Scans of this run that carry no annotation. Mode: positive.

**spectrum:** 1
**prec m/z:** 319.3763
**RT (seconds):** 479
Product m/z	Abundance
217.077	9
231.025	30
249.064	8
257.150	12
265.129	13
267.055	19
283.105	82
284.109	19
301.102	100
302.118	15

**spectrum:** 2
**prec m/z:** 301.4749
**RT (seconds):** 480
Product m/z	Abundance
187.071	6
215.059	3
217.052	11
229.053	3
241.124	5
255.088	7
257.079	3
265.105	15
283.074	100
284.107	15

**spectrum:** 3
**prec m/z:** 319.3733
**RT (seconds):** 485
Product m/z	Abundance
187.075	6
231.037	29
249.026	11
257.116	13
265.134	7
267.039	18
283.122	73
284.122	17
301.090	100
302.129	17

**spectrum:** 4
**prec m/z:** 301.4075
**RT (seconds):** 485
Product m/z	Abundance
187.075	4
217.018	11
227.066	3
231.037	3
241.036	4
255.108	3
265.071	14
266.052	3
283.084	100
284.094	19

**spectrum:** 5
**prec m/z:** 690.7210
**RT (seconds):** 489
Product m/z	Abundance
372.039	6
373.069	25
374.069	8
602.182	8
654.131	25
655.129	12
656.109	7
672.141	100
673.100	42
674.137	13

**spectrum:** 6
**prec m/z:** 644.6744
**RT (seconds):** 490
Product m/z	Abundance
319.140	11
419.248	60
420.281	24
437.258	11
479.246	100
480.219	23
484.205	9
566.240	8
584.288	30
626.235	12

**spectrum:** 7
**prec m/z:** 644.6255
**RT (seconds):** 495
Product m/z	Abundance
419.272	67
420.282	24
477.325	19
478.273	12
479.264	100
480.232	22
484.193	13
584.282	29
626.252	16
627.258	12

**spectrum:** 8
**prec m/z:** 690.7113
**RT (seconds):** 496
Product m/z	Abundance
372.046	6
373.016	22
374.094	7
602.108	7
647.159	5
654.120	30
655.088	13
672.103	100
673.090	36
674.124	18

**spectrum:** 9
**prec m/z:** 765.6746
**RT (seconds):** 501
Product m/z	Abundance
729.490	9
733.198	28
734.289	12
745.569	21
746.278	10
746.567	13
747.531	100
748.510	39
749.524	9
763.513	16

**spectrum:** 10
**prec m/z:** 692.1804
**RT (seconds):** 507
Product m/z	Abundance
372.079	9
373.070	27
374.054	9
375.062	8
602.097	8
654.113	22
655.139	11
672.160	100
673.128	47
674.172	21

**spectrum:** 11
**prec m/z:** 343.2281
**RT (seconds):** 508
Product m/z	Abundance
184.075	18
240.130	4
297.135	6
307.078	4
316.139	5
323.062	10
324.022	4
325.088	100
326.105	14
341.114	5

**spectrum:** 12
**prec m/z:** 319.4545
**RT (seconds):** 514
Product m/z	Abundance
205.046	11
231.042	38
249.045	12
257.149	11
265.104	12
267.068	18
283.109	91
284.067	15
301.103	100
302.107	15

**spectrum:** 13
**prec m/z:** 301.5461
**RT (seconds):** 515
Product m/z	Abundance
187.086	4
215.020	4
217.033	17
227.097	3
229.060	3
241.022	3
255.050	5
265.100	13
283.086	100
284.082	14

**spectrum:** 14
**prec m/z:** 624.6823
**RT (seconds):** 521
Product m/z	Abundance
419.254	54
420.184	11
436.261	11
465.308	15
507.307	100
508.290	22
525.248	26
526.357	10
536.320	34
606.297	16

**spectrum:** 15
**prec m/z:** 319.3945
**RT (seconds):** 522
Product m/z	Abundance
217.058	9
231.061	34
249.057	13
257.167	7
265.115	11
267.051	19
283.107	86
284.115	17
301.079	100
302.086	17

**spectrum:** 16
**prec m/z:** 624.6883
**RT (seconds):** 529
Product m/z	Abundance
419.218	68
459.276	41
507.325	100
508.288	38
525.275	22
536.294	37
588.301	17
605.184	27
606.217	23
607.238	21

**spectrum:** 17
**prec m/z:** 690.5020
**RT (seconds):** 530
Product m/z	Abundance
372.065	10
373.044	23
374.065	7
602.071	8
628.159	6
654.123	32
655.137	14
672.137	100
673.116	43
674.167	13

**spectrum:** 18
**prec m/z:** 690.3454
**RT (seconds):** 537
Product m/z	Abundance
372.041	11
372.999	23
549.100	17
654.092	28
655.116	12
671.206	14
672.109	100
673.127	30
674.123	13
688.310	12

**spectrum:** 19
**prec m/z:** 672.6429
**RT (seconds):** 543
Product m/z	Abundance
319.182	7
419.280	53
420.286	13
484.221	10
507.282	100
508.278	30
525.298	9
566.296	8
584.276	17
654.315	9

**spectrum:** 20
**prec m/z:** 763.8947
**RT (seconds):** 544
Product m/z	Abundance
701.175	3
716.224	5
726.264	3
727.494	11
728.484	9
743.490	4
744.192	4
745.493	100
746.514	36
747.547	15

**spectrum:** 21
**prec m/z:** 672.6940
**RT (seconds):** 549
Product m/z	Abundance
419.290	59
420.283	17
507.311	100
508.287	24
525.288	14
584.307	21
636.323	10
653.259	12
654.322	14
655.324	11

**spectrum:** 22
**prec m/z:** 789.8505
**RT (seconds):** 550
Product m/z	Abundance
453.274	100
454.224	25
551.298	79
552.331	19
563.366	18
627.367	40
628.405	9
669.372	10
690.095	9
747.601	8

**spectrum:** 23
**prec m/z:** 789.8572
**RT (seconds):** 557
Product m/z	Abundance
422.101	62
440.134	49
453.216	100
551.343	84
690.162	73
769.250	56
770.246	44
771.243	34
772.325	36
773.573	52

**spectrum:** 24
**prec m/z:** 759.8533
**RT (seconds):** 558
Product m/z	Abundance
453.279	100
454.278	30
551.283	95
552.329	26
563.359	26
579.318	6
597.304	36
598.264	9
639.362	10
741.322	6

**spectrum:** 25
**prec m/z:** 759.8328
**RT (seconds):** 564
Product m/z	Abundance
453.271	100
551.336	90
597.337	26
712.114	27
727.376	29
739.446	29
740.224	50
741.240	43
742.323	33
743.280	22

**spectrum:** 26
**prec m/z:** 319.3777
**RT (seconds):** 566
Product m/z	Abundance
205.077	9
231.082	39
249.042	10
257.135	11
265.078	11
267.048	19
283.101	95
284.089	14
301.102	100
302.093	16

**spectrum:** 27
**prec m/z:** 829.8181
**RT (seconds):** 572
Product m/z	Abundance
453.274	100
454.262	34
551.297	54
552.290	19
553.343	7
647.356	12
665.346	31
666.400	9
667.375	34
668.417	14

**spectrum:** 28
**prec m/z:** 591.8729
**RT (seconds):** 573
Product m/z	Abundance
297.169	31
313.276	50
314.289	27
315.222	39
381.260	35
409.292	100
410.294	31
411.327	24
427.331	60
573.349	73

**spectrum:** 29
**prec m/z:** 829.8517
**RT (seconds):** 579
Product m/z	Abundance
453.256	100
454.275	27
495.239	81
551.311	67
593.294	58
649.399	73
650.398	24
665.404	37
667.384	31
777.360	19

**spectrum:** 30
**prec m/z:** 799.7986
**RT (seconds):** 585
Product m/z	Abundance
453.248	100
454.261	37
551.265	73
552.294	17
619.363	6
637.377	34
638.323	9
665.383	20
666.306	5
679.322	10

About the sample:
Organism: Fungi
Mass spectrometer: amaZon X
Preparation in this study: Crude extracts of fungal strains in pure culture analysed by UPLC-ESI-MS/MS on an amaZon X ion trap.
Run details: material: crude extract of pure fungal culture; method: UPLC-ESI-MS/MS, amaZon X; setting: root endosphere isolate
Dataset: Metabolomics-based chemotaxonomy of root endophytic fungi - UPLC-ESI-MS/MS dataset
